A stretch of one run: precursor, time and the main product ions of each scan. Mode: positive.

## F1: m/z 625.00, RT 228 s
437.236 (1000) 295.117 (240) 451.215 (207) 175.074 (194) 438.239 (188) 112.113 (161) 164.107 (115) 181.085 (114) 122.096 (112) 123.081 (110) 357.188 (110) 253.105 (109) 493.299 (105) 279.096 (90) 311.147 (83) 320.223 (80) 84.960 (80) 201.048 (76) 146.071 (73) 91.054 (73) 283.153 (66) 347.169 (63) 353.159 (63) 121.064 (62) 355.173 (59) 223.094 (56) 115.054 (53) 269.137 (53)

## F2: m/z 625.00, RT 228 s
437.236 (1000) 438.240 (198) 451.215 (150) 295.116 (132) 112.112 (116) 175.074 (110) 357.188 (90) 123.081 (83) 181.084 (78) 164.107 (77) 122.096 (74) 253.106 (70) 493.300 (61) 311.147 (58) 91.055 (56) 84.960 (54) 201.047 (51) 320.222 (51) 279.094 (51) 283.151 (49) 347.168 (48) 355.172 (45) 333.189 (45) 453.212 (44) 223.095 (44) 115.055 (44) 353.156 (42) 121.065 (41)

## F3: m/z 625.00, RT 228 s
437.236 (1000) 438.239 (193) 451.215 (114) 112.112 (87) 295.116 (66) 357.188 (66) 123.081 (65) 181.084 (60) 164.107 (59) 175.075 (58) 122.097 (51) 253.105 (49) 311.147 (45) 333.189 (43) 320.223 (43) 84.960 (42) 279.095 (42) 453.210 (42) 133.086 (39) 283.152 (38) 91.054 (38) 201.047 (36) 355.173 (35) 347.168 (35) 493.300 (34) 353.157 (32) 439.241 (32) 223.094 (32)

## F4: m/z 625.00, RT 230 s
437.236 (1000) 438.240 (191) 320.222 (102) 122.097 (62) 451.215 (62) 112.112 (57) 181.084 (47) 283.151 (42) 253.141 (38) 453.209 (38) 133.087 (37) 123.081 (34) 437.447 (34) 439.241 (33) 84.960 (28) 135.045 (27) 91.055 (27) 279.095 (26) 236.164 (26) 123.042 (25) 164.108 (24) 110.097 (24) 353.158 (24) 355.172 (24) 121.065 (23) 321.226 (21) 253.105 (21) 201.047 (21)

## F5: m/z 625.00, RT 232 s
437.236 (1000) 91.055 (192) 438.239 (190) 112.112 (172) 149.024 (145) 353.157 (121) 192.102 (119) 123.081 (119) 181.085 (114) 355.173 (110) 236.129 (101) 320.222 (93) 237.111 (92) 451.215 (89) 507.317 (87) 121.065 (84) 84.960 (84) 195.100 (83) 164.108 (83) 223.094 (80) 318.207 (80) 295.153 (79) 279.094 (75) 201.047 (75) 253.141 (73) 367.173 (73) 265.141 (71) 209.079 (68)

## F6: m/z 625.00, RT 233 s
437.236 (1000) 91.054 (537) 192.103 (470) 112.112 (440) 149.024 (421) 353.158 (326) 181.085 (304) 123.081 (278) 355.173 (278) 320.222 (244) 507.316 (242) 236.130 (220) 84.960 (219) 279.096 (218) 164.108 (205) 150.092 (202) 108.081 (197) 438.240 (197) 223.096 (195) 201.048 (192) 122.096 (192) 253.141 (187) 237.110 (179) 265.142 (176) 121.065 (173) 287.183 (173) 521.257 (173) 195.100 (172)

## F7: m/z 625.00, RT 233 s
192.102 (1000) 91.055 (792) 149.024 (677) 112.112 (626) 437.235 (559) 181.085 (461) 353.157 (421) 355.172 (416) 507.315 (412) 123.081 (397) 521.257 (395) 150.091 (395) 320.222 (386) 201.047 (320) 108.081 (313) 287.183 (305) 84.960 (298) 164.108 (294) 392.170 (294) 121.065 (289) 223.095 (285) 122.096 (278) 265.142 (266) 279.094 (263) 237.110 (263) 253.140 (253) 281.135 (252) 339.142 (250)

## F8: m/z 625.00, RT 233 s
192.102 (1000) 91.055 (645) 149.024 (607) 112.113 (499) 521.257 (414) 150.092 (373) 507.315 (358) 181.084 (355) 353.157 (349) 355.173 (328) 320.222 (297) 123.081 (295) 287.183 (284) 108.081 (269) 392.172 (267) 84.960 (218) 223.094 (212) 265.141 (211) 279.094 (211) 121.065 (210) 201.047 (206) 164.108 (200) 237.110 (200) 619.417 (199) 134.060 (193) 122.097 (192) 339.142 (187) 149.084 (184)

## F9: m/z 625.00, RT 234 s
192.102 (1000) 149.024 (657) 91.054 (539) 521.257 (444) 112.112 (434) 150.091 (394) 507.314 (348) 353.157 (329) 355.172 (286) 181.084 (283) 320.222 (275) 123.081 (259) 392.171 (251) 108.081 (248) 287.182 (243) 149.086 (214) 121.065 (211) 201.048 (202) 279.096 (201) 84.960 (191) 134.060 (184) 619.416 (182) 237.111 (180) 339.142 (177) 164.108 (177) 265.142 (176) 122.097 (168) 209.079 (167)

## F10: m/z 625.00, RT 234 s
192.102 (1000) 149.024 (721) 521.257 (540) 91.054 (471) 150.092 (408) 112.112 (373) 507.315 (364) 353.158 (296) 181.084 (293) 320.223 (273) 392.171 (246) 123.081 (243) 355.173 (241) 108.081 (228) 287.183 (207) 134.060 (204) 619.416 (191) 357.187 (190) 84.960 (189) 121.064 (181) 339.143 (178) 121.029 (177) 279.095 (172) 237.110 (166) 323.148 (156) 115.055 (153) 281.136 (153) 122.097 (150)

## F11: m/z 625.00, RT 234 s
192.102 (1000) 149.024 (646) 521.257 (563) 507.314 (419) 91.055 (414) 150.091 (373) 112.113 (362) 320.222 (260) 353.156 (254) 181.084 (244) 123.081 (221) 392.170 (215) 149.085 (210) 355.172 (205) 279.096 (200) 619.415 (194) 108.081 (193) 201.048 (180) 134.061 (176) 84.960 (167) 121.028 (163) 491.320 (162) 287.183 (157) 121.065 (153) 164.107 (148) 281.136 (145) 357.187 (140) 323.146 (139)

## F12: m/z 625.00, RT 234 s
192.102 (1000) 521.257 (583) 507.315 (546) 149.024 (513) 150.092 (388) 91.055 (380) 112.112 (308) 320.223 (243) 181.085 (226) 123.080 (206) 353.156 (193) 392.171 (192) 108.081 (191) 149.084 (187) 134.060 (184) 491.321 (184) 619.416 (183) 279.096 (174) 355.172 (172) 121.066 (158) 84.960 (144) 193.106 (142) 201.047 (141) 107.074 (130) 122.097 (122) 121.028 (122) 281.136 (122) 508.319 (119)

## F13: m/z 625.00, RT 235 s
192.102 (1000) 507.315 (649) 521.257 (616) 91.055 (386) 149.024 (385) 150.092 (374) 112.112 (295) 320.222 (217) 181.084 (211) 149.085 (206) 123.081 (203) 108.081 (186) 619.416 (183) 134.061 (182) 392.171 (169) 491.320 (166) 508.318 (153) 355.173 (150) 193.105 (148) 107.075 (144) 353.158 (138) 84.960 (133) 522.261 (131) 279.095 (129) 164.107 (122) 122.096 (113) 201.047 (112) 209.079 (108)

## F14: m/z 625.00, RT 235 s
192.102 (1000) 507.315 (658) 521.257 (576) 91.055 (379) 150.091 (364) 149.024 (270) 112.113 (263) 320.223 (231) 149.085 (202) 123.081 (196) 619.416 (191) 134.061 (189) 108.081 (186) 181.085 (181) 508.319 (171) 392.172 (153) 355.172 (140) 122.097 (136) 193.106 (135) 353.158 (134) 491.322 (133) 522.262 (119) 107.073 (116) 201.047 (115) 84.960 (114) 279.095 (110) 164.108 (106) 395.213 (104)

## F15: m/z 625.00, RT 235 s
192.102 (1000) 507.315 (682) 521.257 (605) 91.054 (573) 150.092 (379) 112.112 (310) 320.222 (259) 149.024 (248) 619.415 (221) 123.081 (205) 181.084 (205) 149.085 (198) 134.060 (178) 108.081 (174) 355.173 (163) 508.319 (159) 392.172 (157) 395.214 (155) 122.098 (150) 193.106 (136) 121.065 (130) 522.261 (130) 84.960 (129) 164.107 (127) 353.157 (127) 165.071 (121) 201.047 (121) 279.093 (118)

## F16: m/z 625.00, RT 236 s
192.102 (1000) 91.055 (860) 521.257 (768) 507.315 (702) 150.092 (383) 112.112 (363) 619.415 (337) 320.222 (319) 181.086 (287) 149.024 (284) 395.215 (282) 123.081 (256) 355.172 (210) 165.070 (191) 149.084 (190) 134.061 (181) 122.097 (180) 108.081 (172) 522.262 (168) 353.160 (167) 392.171 (162) 508.317 (160) 84.960 (149) 121.065 (148) 279.094 (148) 201.047 (145) 283.151 (141) 164.108 (139)

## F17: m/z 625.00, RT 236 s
91.054 (1000) 521.257 (884) 192.102 (718) 507.315 (661) 619.416 (507) 112.112 (421) 395.215 (402) 320.222 (335) 149.024 (319) 150.092 (300) 123.081 (287) 181.085 (282) 165.070 (230) 355.173 (217) 522.261 (196) 293.137 (195) 279.096 (185) 84.960 (168) 283.152 (167) 353.157 (164) 508.319 (162) 108.081 (160) 122.097 (160) 121.065 (158) 584.438 (157) 620.419 (157) 201.047 (154) 392.172 (153)

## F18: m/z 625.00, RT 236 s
521.256 (1000) 91.054 (888) 619.415 (630) 507.315 (610) 192.102 (443) 112.112 (426) 395.215 (405) 149.023 (358) 320.222 (333) 181.085 (287) 123.081 (285) 355.171 (241) 293.136 (211) 522.260 (207) 150.091 (197) 165.071 (195) 620.418 (189) 84.960 (168) 367.172 (165) 283.151 (164) 508.318 (163) 121.065 (158) 279.095 (153) 353.158 (151) 123.042 (150) 164.107 (149) 584.438 (149) 397.185 (145)

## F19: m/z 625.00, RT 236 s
521.257 (1000) 91.054 (615) 619.415 (572) 507.314 (531) 112.112 (375) 149.023 (371) 395.215 (298) 320.222 (294) 181.085 (258) 123.080 (227) 522.260 (224) 355.171 (207) 192.102 (200) 293.136 (186) 620.417 (172) 170.117 (163) 84.960 (147) 109.101 (147) 367.172 (142) 397.186 (141) 201.047 (140) 164.107 (135) 121.065 (131) 353.159 (130) 279.093 (130) 122.097 (129) 283.152 (121) 508.318 (120)

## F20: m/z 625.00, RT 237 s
521.256 (1000) 507.314 (492) 619.415 (432) 91.054 (357) 149.024 (318) 112.112 (303) 320.222 (280) 522.260 (228) 181.084 (209) 170.117 (205) 395.215 (194) 123.081 (169) 109.101 (162) 355.172 (162) 293.137 (139) 367.173 (132) 620.419 (131) 279.094 (129) 121.066 (120) 201.047 (120) 270.206 (119) 508.317 (117) 84.960 (117) 353.157 (116) 397.187 (115) 209.079 (104) 333.188 (103) 164.108 (101)

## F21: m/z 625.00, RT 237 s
521.257 (1000) 507.315 (490) 619.416 (321) 320.221 (307) 112.112 (267) 91.055 (255) 149.024 (248) 522.261 (223) 170.118 (204) 123.081 (177) 355.172 (171) 109.101 (168) 181.084 (153) 270.207 (137) 395.214 (133) 333.189 (124) 279.095 (123) 353.157 (122) 293.136 (122) 201.047 (112) 84.960 (107) 508.318 (102) 397.186 (97) 367.172 (96) 121.065 (94) 209.079 (93) 620.419 (93) 223.094 (87)

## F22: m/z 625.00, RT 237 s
521.257 (1000) 507.315 (625) 320.222 (494) 619.415 (325) 112.112 (267) 522.261 (232) 91.054 (194) 149.024 (184) 170.118 (182) 333.188 (179) 355.173 (172) 123.081 (172) 181.084 (162) 109.101 (158) 508.318 (151) 270.207 (131) 367.173 (126) 353.157 (125) 209.080 (117) 395.214 (116) 293.137 (111) 121.065 (107) 279.094 (102) 110.098 (101) 323.146 (101) 201.047 (98) 321.225 (95) 620.418 (95)

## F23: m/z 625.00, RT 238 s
521.257 (1000) 320.222 (965) 507.315 (958) 619.415 (498) 112.112 (333) 91.055 (264) 333.188 (253) 508.319 (240) 522.260 (218) 123.081 (215) 181.084 (204) 355.173 (204) 353.158 (191) 321.225 (179) 149.024 (175) 170.117 (165) 367.172 (164) 238.144 (159) 110.097 (158) 209.080 (154) 109.101 (154) 279.095 (147) 395.214 (144) 620.419 (138) 84.960 (137) 265.143 (126) 164.107 (124) 201.047 (122)

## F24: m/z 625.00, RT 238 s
320.222 (1000) 507.315 (973) 521.256 (561) 619.415 (431) 112.112 (288) 508.318 (242) 333.189 (217) 91.054 (209) 353.158 (203) 123.081 (201) 321.226 (200) 181.084 (187) 110.097 (167) 355.172 (166) 209.079 (158) 238.144 (158) 620.419 (133) 395.215 (132) 149.024 (127) 367.172 (125) 121.065 (124) 522.261 (123) 84.960 (122) 201.047 (107) 323.148 (106) 164.108 (105) 265.141 (105) 279.093 (104)

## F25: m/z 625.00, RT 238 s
507.315 (1000) 320.222 (981) 619.415 (392) 521.257 (293) 112.112 (271) 508.318 (243) 91.054 (223) 333.188 (222) 353.157 (204) 181.084 (198) 321.225 (192) 123.081 (189) 238.145 (174) 110.097 (169) 395.214 (168) 355.173 (166) 209.078 (142) 620.417 (129) 84.960 (126) 367.174 (126) 121.065 (123) 279.096 (123) 293.137 (118) 323.147 (114) 347.167 (111) 201.048 (110) 183.064 (105) 265.141 (100)

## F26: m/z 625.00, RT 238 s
507.315 (1000) 320.222 (771) 619.414 (342) 112.112 (282) 508.318 (249) 333.188 (214) 91.054 (212) 181.084 (202) 353.157 (191) 123.081 (181) 395.214 (181) 355.173 (164) 347.168 (147) 521.257 (141) 321.225 (140) 110.097 (137) 209.079 (128) 367.172 (124) 121.065 (124) 238.143 (122) 293.137 (121) 279.095 (119) 620.419 (112) 84.959 (109) 223.094 (108) 323.146 (106) 164.107 (104) 183.063 (101)

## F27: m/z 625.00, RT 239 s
507.315 (1000) 320.222 (548) 112.112 (335) 619.414 (311) 91.054 (244) 333.188 (243) 508.318 (233) 395.214 (215) 181.084 (215) 123.080 (188) 347.167 (186) 353.158 (180) 481.261 (171) 355.171 (166) 293.137 (152) 121.065 (138) 279.095 (132) 323.147 (130) 209.078 (127) 367.173 (127) 164.108 (123) 84.960 (120) 391.193 (117) 223.094 (116) 201.047 (114) 281.135 (109) 110.097 (108) 183.063 (105)

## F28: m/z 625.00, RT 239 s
507.315 (1000) 481.261 (521) 320.222 (401) 112.112 (395) 333.188 (335) 619.415 (329) 91.055 (287) 181.084 (286) 508.318 (275) 123.081 (259) 395.214 (253) 347.167 (222) 293.136 (208) 355.172 (197) 353.158 (169) 223.095 (162) 323.147 (157) 367.173 (157) 84.960 (155) 495.241 (154) 121.065 (153) 391.194 (141) 209.079 (141) 279.094 (140) 291.120 (138) 164.107 (137) 183.063 (136) 115.055 (130)

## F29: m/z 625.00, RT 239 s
481.262 (1000) 507.315 (809) 333.188 (421) 112.112 (359) 619.416 (307) 181.084 (256) 91.055 (241) 395.214 (238) 320.222 (235) 508.318 (221) 123.080 (220) 347.168 (215) 482.264 (213) 495.242 (202) 355.173 (197) 367.173 (195) 293.137 (191) 121.065 (164) 391.194 (156) 291.120 (148) 223.095 (147) 323.147 (145) 201.048 (137) 353.158 (132) 253.142 (131) 84.960 (126) 279.094 (123) 183.063 (122)

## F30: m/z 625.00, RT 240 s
481.262 (1000) 507.315 (456) 333.189 (271) 482.265 (203) 112.112 (193) 619.415 (183) 181.084 (147) 495.240 (139) 91.055 (135) 367.173 (124) 123.081 (120) 395.214 (118) 508.319 (111) 293.137 (97) 355.172 (92) 347.168 (91) 320.221 (89) 323.146 (84) 118.066 (82) 279.096 (81) 223.094 (79) 291.121 (78) 253.141 (74) 121.065 (74) 353.157 (72) 281.136 (71) 391.194 (71) 183.064 (71)

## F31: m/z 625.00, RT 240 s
481.262 (1000) 507.316 (402) 482.265 (197) 333.188 (162) 619.415 (147) 112.112 (121) 495.241 (102) 181.084 (102) 91.054 (97) 508.318 (95) 367.173 (85) 118.065 (78) 123.080 (70) 395.214 (65) 279.097 (65) 355.173 (59) 223.095 (54) 201.047 (53) 293.136 (53) 323.147 (52) 497.237 (51) 347.167 (49) 84.960 (49) 291.120 (49) 121.065 (48) 281.136 (46) 164.108 (46) 620.419 (46)

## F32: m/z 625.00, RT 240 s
481.262 (1000) 507.315 (389) 482.265 (210) 619.415 (130) 508.319 (98) 333.188 (94) 112.112 (90) 495.240 (89) 181.084 (83) 118.066 (79) 91.054 (79) 367.172 (65) 123.081 (60) 497.236 (50) 355.173 (44) 620.419 (43) 291.122 (41) 84.960 (40) 133.087 (40) 321.095 (38) 183.063 (36) 223.095 (36) 323.148 (36) 293.136 (35) 483.266 (35) 279.094 (35) 209.078 (34) 281.136 (34)

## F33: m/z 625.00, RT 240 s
481.262 (1000) 507.315 (372) 482.266 (205) 619.415 (124) 508.319 (94) 112.112 (77) 495.241 (73) 181.084 (69) 91.054 (65) 118.066 (62) 497.237 (52) 123.081 (48) 333.189 (48) 367.172 (45) 133.087 (44) 620.418 (40) 279.097 (39) 483.267 (37) 291.121 (36) 223.094 (34) 84.960 (33) 355.172 (32) 164.108 (32) 201.048 (30) 183.063 (30) 321.096 (29) 281.136 (28) 209.078 (28)

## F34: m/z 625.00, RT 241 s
481.262 (1000) 507.316 (302) 482.266 (207) 619.415 (118) 508.318 (76) 495.241 (67) 112.112 (65) 181.084 (58) 91.055 (53) 497.236 (53) 123.081 (44) 118.066 (40) 133.087 (38) 483.269 (37) 620.418 (35) 367.173 (33) 291.121 (32) 233.079 (29) 84.960 (28) 333.189 (28) 183.063 (27) 481.484 (27) 223.094 (26) 123.042 (26) 353.157 (25) 201.047 (25) 355.172 (25) 313.163 (25)

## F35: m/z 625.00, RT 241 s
481.262 (1000) 507.315 (240) 482.266 (202) 619.416 (110) 181.084 (64) 112.112 (64) 495.241 (63) 508.318 (60) 497.236 (50) 133.088 (42) 91.054 (41) 123.081 (40) 279.097 (38) 620.419 (37) 483.267 (37) 291.121 (34) 367.173 (31) 481.484 (29) 313.162 (27) 281.137 (27) 223.095 (27) 84.960 (26) 201.047 (26) 233.079 (26) 183.063 (25) 355.173 (25) 209.079 (24) 123.042 (24)

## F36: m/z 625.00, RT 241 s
481.262 (1000) 482.265 (203) 507.315 (194) 619.415 (121) 181.084 (67) 112.113 (62) 495.241 (61) 497.236 (52) 508.319 (49) 123.080 (44) 133.088 (41) 91.054 (36) 620.419 (36) 483.268 (35) 291.121 (35) 223.095 (28) 481.484 (28) 367.172 (28) 183.064 (27) 281.137 (27) 353.157 (27) 313.162 (27) 355.173 (26) 209.080 (25) 123.042 (25) 84.960 (25) 323.148 (24) 201.048 (24)

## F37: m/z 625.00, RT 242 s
481.262 (1000) 482.266 (202) 507.315 (177) 619.415 (118) 181.084 (64) 112.112 (61) 495.242 (57) 497.237 (53) 123.081 (44) 508.318 (44) 133.087 (44) 483.268 (37) 620.419 (36) 91.054 (33) 279.097 (31) 353.157 (31) 183.064 (31) 291.122 (31) 391.194 (30) 367.173 (30) 313.163 (30) 209.078 (29) 481.484 (29) 355.171 (29) 336.223 (28) 223.094 (28) 201.048 (28) 281.137 (28)

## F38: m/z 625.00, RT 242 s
481.262 (1000) 482.266 (201) 507.315 (158) 619.415 (117) 181.084 (56) 112.112 (56) 497.235 (48) 495.241 (46) 133.088 (44) 123.081 (38) 508.319 (38) 483.268 (38) 353.157 (37) 620.418 (34) 336.225 (32) 391.193 (32) 481.484 (32) 223.095 (28) 91.054 (28) 355.173 (27) 183.063 (27) 209.079 (26) 341.158 (25) 164.107 (25) 321.097 (25) 84.960 (24) 121.065 (24) 293.136 (24)

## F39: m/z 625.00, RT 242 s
481.262 (1000) 482.266 (208) 507.315 (109) 619.415 (92) 497.236 (52) 112.112 (42) 133.087 (40) 181.084 (38) 483.268 (37) 495.241 (36) 481.484 (36) 353.158 (32) 620.419 (31) 123.081 (28) 336.225 (28) 508.319 (27) 321.097 (26) 391.194 (23) 459.279 (22) 89.060 (22) 341.158 (22) 91.054 (21)

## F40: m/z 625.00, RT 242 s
481.263 (1000) 482.267 (194) 619.416 (101) 507.315 (96) 497.236 (77) 133.087 (55) 495.241 (53) 112.113 (43) 483.269 (40) 321.096 (35) 459.280 (31) 181.085 (31) 620.418 (30) 89.060 (29) 353.158 (28) 336.225 (26) 123.081 (25) 377.214 (24) 508.319 (22) 177.112 (21) 341.158 (21) 91.055 (20)

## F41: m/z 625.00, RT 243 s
481.262 (1000) 482.266 (199) 507.315 (124) 495.242 (80) 619.415 (64) 497.237 (54) 133.087 (42) 112.112 (41) 481.484 (36) 483.268 (35) 336.225 (32) 508.318 (30) 181.084 (28) 321.096 (28) 459.279 (25) 123.081 (24)

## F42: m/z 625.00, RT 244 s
481.262 (1000) 507.315 (255) 482.266 (200) 619.415 (104) 495.241 (95) 112.112 (80) 508.318 (62) 336.225 (56) 181.084 (53) 497.236 (51) 123.081 (47) 133.087 (41) 122.097 (37) 91.055 (36) 164.108 (34) 84.960 (34) 341.158 (33) 121.065 (32) 620.419 (32) 483.267 (31) 279.097 (31) 201.047 (29) 293.136 (29) 355.173 (28) 183.064 (28) 123.042 (27) 281.136 (27) 321.096 (26)

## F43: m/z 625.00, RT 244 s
481.262 (1000) 507.316 (563) 619.414 (241) 482.266 (203) 112.112 (174) 508.319 (139) 336.225 (137) 181.084 (121) 495.241 (107) 123.081 (96) 91.054 (81) 164.107 (76) 341.158 (74) 121.065 (74) 183.064 (73) 122.097 (71) 291.122 (68) 281.137 (68) 201.048 (66) 279.095 (66) 620.418 (65) 565.284 (65) 84.960 (64) 497.238 (62) 355.173 (62) 223.094 (60) 115.054 (57) 293.136 (56)

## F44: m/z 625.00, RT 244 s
507.315 (1000) 481.262 (904) 619.415 (500) 112.112 (411) 336.225 (385) 181.084 (277) 508.318 (253) 123.081 (219) 565.284 (203) 482.267 (191) 341.159 (185) 183.063 (179) 91.055 (177) 164.107 (172) 121.065 (162) 620.419 (160) 84.960 (155) 285.167 (153) 291.122 (150) 122.097 (146) 279.096 (144) 293.138 (142) 223.094 (140) 323.150 (139) 355.172 (135) 281.137 (132) 123.042 (129) 201.047 (128)

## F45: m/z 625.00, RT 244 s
507.315 (1000) 336.226 (876) 619.415 (725) 112.113 (680) 481.263 (555) 565.283 (530) 181.084 (437) 123.081 (318) 164.107 (306) 91.055 (295) 341.157 (282) 121.065 (261) 285.167 (259) 279.094 (254) 508.319 (252) 84.960 (239) 355.173 (235) 183.064 (232) 281.136 (220) 123.043 (219) 291.122 (218) 201.047 (216) 223.095 (214) 620.420 (207) 115.055 (203) 323.148 (192) 293.136 (192) 149.024 (185)

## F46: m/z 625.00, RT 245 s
336.225 (1000) 619.415 (563) 565.283 (559) 112.112 (553) 507.315 (450) 181.084 (374) 123.081 (292) 164.107 (262) 341.157 (235) 91.054 (228) 121.065 (223) 183.064 (213) 281.136 (197) 355.173 (195) 279.095 (195) 285.167 (193) 201.048 (185) 84.960 (184) 123.042 (176) 293.137 (176) 223.095 (172) 620.418 (171) 337.226 (167) 481.263 (154) 323.147 (152) 149.024 (152) 115.055 (149) 200.071 (145)

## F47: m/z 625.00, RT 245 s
336.226 (1000) 565.284 (661) 112.112 (553) 619.415 (429) 181.084 (391) 123.081 (275) 164.108 (262) 341.158 (256) 183.064 (240) 91.054 (237) 121.065 (217) 507.315 (211) 279.096 (208) 285.168 (195) 355.173 (195) 84.960 (183) 223.094 (168) 200.072 (166) 337.228 (163) 201.048 (161) 123.042 (160) 281.138 (159) 293.137 (158) 566.286 (156) 323.147 (146) 149.024 (145) 343.173 (135) 209.079 (135)

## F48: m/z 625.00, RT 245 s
336.226 (1000) 565.283 (982) 112.112 (643) 181.084 (433) 619.415 (431) 164.107 (338) 341.158 (321) 123.081 (319) 200.071 (287) 121.065 (286) 91.054 (275) 183.063 (267) 355.174 (259) 285.168 (237) 566.286 (236) 84.960 (220) 223.094 (197) 123.042 (195) 201.048 (191) 337.228 (184) 279.094 (183) 209.078 (183) 281.136 (173) 293.137 (169) 149.023 (164) 115.054 (160) 255.121 (158) 343.173 (157)

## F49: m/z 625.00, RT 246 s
565.284 (1000) 336.226 (618) 112.112 (549) 181.084 (412) 164.108 (319) 619.416 (317) 123.081 (312) 341.158 (307) 200.071 (299) 566.288 (249) 91.054 (235) 285.168 (224) 121.065 (222) 183.063 (216) 355.174 (214) 279.095 (186) 84.960 (182) 123.042 (176) 209.079 (174) 223.095 (172) 201.047 (169) 293.138 (161) 197.079 (159) 281.136 (144) 253.142 (143) 255.121 (142) 313.162 (141) 149.024 (141)

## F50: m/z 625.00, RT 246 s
565.283 (1000) 112.112 (508) 181.084 (431) 341.158 (319) 336.225 (316) 200.071 (310) 164.107 (285) 619.413 (272) 91.055 (269) 123.080 (264) 566.286 (234) 355.173 (218) 121.065 (216) 183.063 (215) 279.096 (207) 285.167 (193) 253.142 (180) 84.960 (177) 123.042 (175) 223.094 (172) 201.048 (167) 197.078 (162) 293.137 (151) 281.137 (147) 209.079 (147) 255.120 (144) 149.023 (143) 323.147 (143)

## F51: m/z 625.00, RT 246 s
565.284 (1000) 112.112 (462) 181.085 (424) 619.415 (365) 341.158 (345) 123.081 (272) 164.107 (271) 200.071 (253) 475.326 (249) 566.287 (235) 91.054 (231) 183.063 (230) 121.065 (214) 355.173 (208) 279.095 (202) 123.042 (191) 149.024 (173) 84.960 (169) 197.079 (163) 336.225 (158) 223.094 (157) 253.142 (156) 293.137 (154) 201.048 (153) 255.122 (151) 343.173 (142) 209.079 (139) 115.054 (136)

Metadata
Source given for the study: cover crops
Method: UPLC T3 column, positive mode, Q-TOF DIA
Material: root exudate
Setting: hydroponic
Title: CoverCrop RootExudates LCMS/MS DIA
Keywords: cover crops, root exudates
Repository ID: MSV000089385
